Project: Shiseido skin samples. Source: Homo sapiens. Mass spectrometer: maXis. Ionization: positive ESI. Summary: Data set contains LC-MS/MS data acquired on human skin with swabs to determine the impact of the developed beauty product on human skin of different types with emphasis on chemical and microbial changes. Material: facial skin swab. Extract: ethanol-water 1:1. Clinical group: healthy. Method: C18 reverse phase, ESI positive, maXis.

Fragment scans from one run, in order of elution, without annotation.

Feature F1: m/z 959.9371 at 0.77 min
162.025:148
419.958:140
879.672:422
947.483:273
952.865:109
957.997:999

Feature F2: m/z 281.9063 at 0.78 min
181.932:503
193.939:754
204.960:594
210.870:377
213.921:510
227.875:531
237.883:321
245.895:999
263.904:831
264.902:475

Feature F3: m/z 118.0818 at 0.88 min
82.417:29
90.444:29
118.083:999

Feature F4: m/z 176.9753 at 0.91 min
101.066:370
117.937:410
125.003:678
125.065:244
131.970:102
140.954:89
141.958:207
142.982:361
153.956:288
155.015:53
158.002:959
158.961:382
159.974:378
160.023:130
176.977:999

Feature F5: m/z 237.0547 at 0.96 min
124.030:175
143.003:344
191.060:238
209.066:480
219.058:999
229.129:456
233.070:437

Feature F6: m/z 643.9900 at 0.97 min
238.944:126
445.921:999
481.834:284
533.559:926
571.353:831
607.758:947

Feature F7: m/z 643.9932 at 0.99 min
410.858:573
444.905:700
450.110:182
464.195:345
478.801:663
527.773:999
547.185:854
547.548:409

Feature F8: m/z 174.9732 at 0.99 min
116.071:752
125.001:875
148.023:663
158.002:999
158.021:734

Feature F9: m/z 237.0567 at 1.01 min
138.046:104
163.077:646
167.929:520
179.092:335
191.063:346
192.995:508
194.003:745
200.051:133
209.072:341
219.054:999

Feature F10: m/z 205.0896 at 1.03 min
144.077:247
144.179:196
145.955:199
146.060:163
173.878:169
184.972:211
188.023:137
188.070:999

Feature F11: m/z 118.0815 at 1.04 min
102.508:56
118.084:999

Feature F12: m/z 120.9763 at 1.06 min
84.957:808
102.969:999
103.001:200
104.011:179
120.979:477

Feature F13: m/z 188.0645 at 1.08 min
116.154:55
118.065:209
144.080:199
150.987:194
152.947:175
171.959:256
182.987:191
188.068:999

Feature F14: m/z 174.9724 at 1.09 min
106.989:267
116.977:291
125.001:312
128.108:165
137.976:357
143.017:315
156.972:195
174.975:999

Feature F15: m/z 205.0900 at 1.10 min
97.074:25
105.956:35
118.092:26
132.076:31
133.080:24
143.073:69
146.057:186
159.091:29
181.012:28
182.980:28
185.966:38
188.022:29
188.069:999
188.110:26
189.075:122

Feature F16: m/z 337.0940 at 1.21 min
174.050:523
194.910:609
197.003:181
199.255:171
226.062:485
258.294:171
290.896:713
306.901:999
308.908:675
320.916:827
326.911:942
329.889:789
333.380:181

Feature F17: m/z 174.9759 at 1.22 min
106.989:820
156.961:999
157.090:848
158.003:650

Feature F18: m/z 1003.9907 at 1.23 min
84.078:85
329.037:21
377.881:66
394.988:90
511.667:20
568.794:37
588.225:20
675.961:39
735.763:26
847.165:63
922.017:84
943.990:999
944.527:45
944.974:252
945.999:75
959.129:33

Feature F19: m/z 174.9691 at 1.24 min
125.010:887
132.036:500
146.993:801
151.936:603
156.968:999
159.010:155

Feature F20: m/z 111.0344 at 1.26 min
79.018:999
97.027:883
100.131:187
109.032:839

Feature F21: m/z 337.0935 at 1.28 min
101.061:451
111.846:158
114.089:721
210.974:541
220.878:616
223.188:143
233.003:984
284.882:541
289.910:744
298.878:609
301.050:225
302.884:406
309.174:504
328.385:999
331.933:165
335.093:526

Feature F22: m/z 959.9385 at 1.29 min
262.768:107
352.134:107
565.960:618
621.912:321
627.714:297
664.984:476
691.952:505
763.671:761
768.183:529
770.753:196
817.652:404
949.955:345
957.989:999

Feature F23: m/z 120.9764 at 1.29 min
84.958:999
102.972:536

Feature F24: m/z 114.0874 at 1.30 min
99.022:999

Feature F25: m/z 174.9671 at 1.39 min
106.993:564
114.091:364
129.044:370
138.955:411
147.028:382
148.047:282
156.106:106
158.009:999
158.985:458
168.807:106

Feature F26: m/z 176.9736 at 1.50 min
101.056:197
105.896:36
115.968:175
125.004:177
131.044:197
133.987:191
146.958:139
157.975:137
158.973:155
159.967:999
160.972:147
161.002:197
167.030:185

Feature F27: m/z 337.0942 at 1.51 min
135.038:166
212.922:546
213.885:999
217.069:241
224.898:897
263.068:166
281.164:703
290.896:583
291.311:166
310.911:537
318.904:666

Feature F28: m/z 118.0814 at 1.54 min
82.010:104
104.008:139
118.085:999

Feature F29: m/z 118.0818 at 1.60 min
118.086:999

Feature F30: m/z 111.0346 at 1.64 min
79.017:406
80.136:99
88.485:42
90.524:621
98.511:893
99.480:106
99.529:999
99.573:290
99.725:159
104.741:88
108.535:491

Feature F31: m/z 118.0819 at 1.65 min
95.358:19
113.953:75
118.085:999

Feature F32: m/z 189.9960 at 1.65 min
125.986:364
134.942:182
143.997:773
144.013:315
162.004:999
167.058:404
172.960:373
173.013:369
184.188:369

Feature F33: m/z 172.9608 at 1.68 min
143.998:999

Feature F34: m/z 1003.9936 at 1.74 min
82.074:125
196.834:24
399.960:24
637.768:58
680.713:46
814.787:89
855.286:42
857.275:89
860.712:70
861.791:45
872.663:28
874.746:134
882.633:84
889.656:54
921.980:65
943.995:999
944.476:66
945.003:336
946.014:181
950.111:37

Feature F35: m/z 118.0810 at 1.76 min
100.995:217
118.085:999

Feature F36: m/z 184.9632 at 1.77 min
120.984:886
124.970:982
144.001:817
146.056:999
160.967:669
162.007:626
166.985:356
174.982:565
180.020:626

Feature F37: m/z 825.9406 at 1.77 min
250.901:566
353.960:722
374.186:217
393.964:650
445.309:819
447.926:951
568.804:927
572.818:433
590.407:217
612.766:987
613.701:445
627.251:855
693.952:999
822.008:674

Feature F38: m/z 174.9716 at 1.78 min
106.991:798
118.044:631
126.846:167
152.991:465
156.956:693
157.020:535
158.002:999
159.066:517

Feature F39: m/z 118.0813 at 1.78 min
89.864:40
100.024:189
118.085:999

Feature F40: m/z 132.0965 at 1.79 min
112.982:999
113.965:782

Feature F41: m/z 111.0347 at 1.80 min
88.022:999
93.028:589
98.891:196
98.975:65
99.013:529
99.106:89
100.040:155

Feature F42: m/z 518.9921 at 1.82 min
183.097:247
322.667:52
331.091:232
339.209:253
399.358:250
413.422:44
414.806:90
414.830:70
428.845:288
451.524:218
451.845:171
455.940:139
470.885:163
475.836:128
476.330:247
481.025:212
493.317:334
496.880:139
498.482:482
507.494:999
508.008:183
509.995:244

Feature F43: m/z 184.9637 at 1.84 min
97.965:336
102.971:267
124.040:676
132.972:331
133.982:202
137.057:69
159.967:409
162.006:999
167.955:254
179.024:624

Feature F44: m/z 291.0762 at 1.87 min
123.043:200
124.045:236
139.038:999
142.086:167
165.051:310
169.083:276
189.062:440
221.262:346
223.087:366
239.935:276
252.271:226
257.933:323
272.898:280
274.893:643

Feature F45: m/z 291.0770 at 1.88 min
111.044:261
123.045:217
124.050:261
139.038:999
156.934:56
165.054:273
207.069:217
231.083:298
239.923:261
249.142:257
250.936:167
250.963:205
272.920:146

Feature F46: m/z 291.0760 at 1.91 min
123.045:699
135.038:59
139.040:999
165.056:380
177.020:249
207.138:40
212.125:44
242.992:307
256.010:289
256.904:238
263.015:395
281.087:220
282.007:402

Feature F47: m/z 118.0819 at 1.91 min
84.515:46
100.035:193
106.498:251
108.131:46
118.084:999

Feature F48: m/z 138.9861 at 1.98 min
84.958:935
85.962:98
102.970:584
103.973:261
113.090:31
120.980:999
123.053:187

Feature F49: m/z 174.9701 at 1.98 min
130.044:999
138.964:434
148.050:483
156.107:445
156.963:440
158.000:896

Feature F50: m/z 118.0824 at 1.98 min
98.000:163
99.043:119
102.055:119
118.085:999

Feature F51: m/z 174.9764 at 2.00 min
130.031:247
138.965:811
148.055:999
156.969:544
157.971:672
173.123:584

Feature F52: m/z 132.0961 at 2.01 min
86.096:999
113.961:906

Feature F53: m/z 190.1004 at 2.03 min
115.109:322
125.984:378
126.069:143
139.916:55
147.983:239
159.027:378
162.007:999
166.974:378
172.094:663
172.972:147

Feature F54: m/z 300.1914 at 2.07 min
89.055:404
133.085:202
177.125:139
188.047:44
248.949:174
251.871:163
276.919:256
279.094:142
283.172:999

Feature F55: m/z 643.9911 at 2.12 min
247.046:720
257.047:486
268.889:495
430.875:999
446.849:360
464.892:522
526.651:162
577.145:351
616.768:522
618.663:171
619.789:342
626.753:558
640.713:531

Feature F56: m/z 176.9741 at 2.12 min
117.947:183
140.984:610
141.962:472
158.970:999
159.968:622

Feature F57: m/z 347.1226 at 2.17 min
153.055:199
168.999:71
184.961:48
185.080:999
185.125:101
186.096:64
201.006:85
255.074:71
265.936:36
268.978:95
274.843:75
276.876:43
290.151:75
303.182:84
318.065:90
327.937:35
328.883:73
336.990:76
343.046:29

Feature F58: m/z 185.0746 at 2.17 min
84.974:892
102.962:684
125.073:653
133.979:953
135.942:138
153.055:492
162.007:914
162.051:999
163.963:983
166.102:138
167.021:592
169.062:430
174.994:653
182.168:138

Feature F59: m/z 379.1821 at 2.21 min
127.032:93
158.993:39
165.053:108
166.086:63
199.132:638
200.132:41
241.160:96
294.864:85
306.129:144
318.231:999
319.227:169
320.230:65
355.019:67
360.258:107
361.329:66
373.657:43
375.363:35

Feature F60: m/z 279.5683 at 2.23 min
98.978:349
109.070:251
117.089:291
153.053:381
185.045:505
185.083:261
186.077:236
195.906:265
197.039:341
202.046:454
204.982:233
219.060:294
221.078:214
230.919:80
259.079:349
260.064:291
263.898:131
268.025:160
268.069:999
270.911:265
271.036:418
277.076:803
